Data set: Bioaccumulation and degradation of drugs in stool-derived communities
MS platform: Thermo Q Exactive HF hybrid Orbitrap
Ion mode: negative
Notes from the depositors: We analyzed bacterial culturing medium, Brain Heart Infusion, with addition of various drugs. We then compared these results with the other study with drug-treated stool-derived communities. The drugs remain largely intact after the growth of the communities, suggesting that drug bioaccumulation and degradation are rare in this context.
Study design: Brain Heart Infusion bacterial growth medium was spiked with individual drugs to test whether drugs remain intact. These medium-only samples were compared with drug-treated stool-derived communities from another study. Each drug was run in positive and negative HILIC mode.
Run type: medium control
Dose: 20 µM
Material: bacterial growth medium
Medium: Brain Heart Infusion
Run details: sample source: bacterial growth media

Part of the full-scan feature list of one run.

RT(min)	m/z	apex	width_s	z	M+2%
0.95	198.023	3.0e5	5	-	-
0.95	232.028	2.6e5	4	-	-
0.95	263.125	5.5e5	5	-	-
0.95	308.135	5.1e5	3	-	-
0.96	87.008	9.0e5	5	-	-
0.96	290.034	6.5e5	6	-	-
0.96	160.061	5.0e5	4	-	-
0.96	415.220	3.8e5	5	-	-
0.96	144.959	2.4e5	4	-	-
0.97	229.033	6.5e5	2	-	-
0.97	332.096	5.1e5	4	-	-
0.97	256.077	3.0e5	4	-	-
0.97	226.995	2.6e5	9	-	-
0.97	260.970	1.2e6	2	-	-
0.97	392.204	1.0e6	3	-	-
0.97	144.991	7.0e5	12	-	-
0.97	159.029	5.4e5	12	-	-
0.97	88.039	3.4e5	4	-	-
0.97	258.008	3.0e5	6	-	-
0.97	315.125	2.6e5	4	-	-
0.97	355.020	2.3e5	5	-	-
0.98	98.024	9.5e5	4	-	-
0.98	74.032	7.8e5	5	-	-
0.98	273.017	4.5e5	9	-	-
0.98	113.007	3.8e5	9	-	-
0.98	209.004	3.4e5	7	-	-
0.98	90.011	2.0e5	4	-	-
0.99	211.008	4.0e5	9	-	-
0.99	265.093	3.9e5	4	-	-
0.99	128.996	2.4e5	8	-	-
0.99	194.988	2.3e5	2	-	-
0.99	472.230	6.5e5	5	-	-
0.99	347.194	6.4e5	4	-	-
0.99	273.002	5.6e5	5	-	-
1.00	231.012	8.4e5	6	-	-
1.00	112.982	3.9e5	4	-	-
1.00	223.020	3.9e5	6	-	-
1.00	259.001	3.6e5	8	-	-
1.00	244.119	3.1e5	8	-	-
1.01	117.375	1.3e6	3	-	-
1.01	116.664	1.2e6	3	-	-
1.01	235.046	7.3e5	4	-	-
1.01	209.069	6.1e5	5	-	-
1.01	165.022	5.9e5	10	-	-
1.01	236.089	4.6e5	4	-	-
1.01	135.026	4.3e5	3	-	-
1.01	185.006	3.8e5	5	-	-
1.01	122.975	3.2e5	9	-	-
1.01	354.204	1.5e6	15	1	-
1.01	220.065	6.7e5	6	-	-
1.01	390.180	4.6e5	14	-	-
1.01	345.039	3.6e5	3	-	-
1.01	313.102	3.2e5	5	-	-
1.01	182.118	3.0e5	11	-	-
1.01	289.968	2.8e5	2	-	-
1.02	128.931	7.9e5	8	-	-
1.02	502.289	2.6e5	3	-	-
1.03	345.094	4.4e5	5	-	-
1.03	446.214	4.2e5	4	-	-
1.03	206.915	2.6e5	3	-	-
1.03	263.044	2.5e5	5	-	-
1.03	276.055	2.5e5	5	-	-
1.03	162.982	1.8e5	5	-	-
1.03	409.246	1.0e6	17	1	-
1.03	117.998	5.5e5	7	-	-
1.03	257.947	5.2e5	6	-	-
1.03	341.088	4.9e5	3	-	-
1.03	269.034	3.6e5	11	-	-
1.03	356.048	2.6e5	3	-	-
1.04	229.033	2.4e5	4	-	-
1.04	99.925	1.7e5	5	-	-
1.06	343.151	1.3e6	8	1	-
1.06	399.189	8.2e5	4	1	-
1.06	152.035	4.9e5	8	-	-
1.06	287.086	3.8e5	5	-	-
1.06	241.010	3.5e5	11	-	-
1.06	535.187	2.7e5	4	-	-
1.06	233.066	1.8e5	3	-	-
1.06	425.241	1.3e6	8	-	-
1.06	215.103	6.3e5	8	-	-
1.06	273.073	5.4e5	5	-	-
1.06	365.097	3.3e5	5	-	-
1.06	466.231	2.9e5	3	-	-
1.06	137.035	2.1e5	10	-	-
1.06	233.084	1.6e5	4	-	-
1.07	501.200	6.0e5	3	1	-
1.07	227.067	2.9e5	5	-	-
1.07	320.099	2.6e5	7	-	-
1.07	453.163	2.5e5	3	-	-
1.07	193.995	2.2e5	7	-	-
1.08	226.072	1.2e6	7	1	-
1.08	181.098	8.8e5	5	-	-
1.08	470.172	6.0e5	5	-	-
1.08	226.085	5.6e5	5	-	-
1.08	165.066	4.8e5	5	-	-
1.08	293.076	3.9e5	4	-	-
1.08	397.033	3.3e5	5	-	-
1.08	153.066	2.8e5	4	-	-
1.08	231.068	2.0e5	3	-	-
1.08	507.154	1.7e5	4	-	-
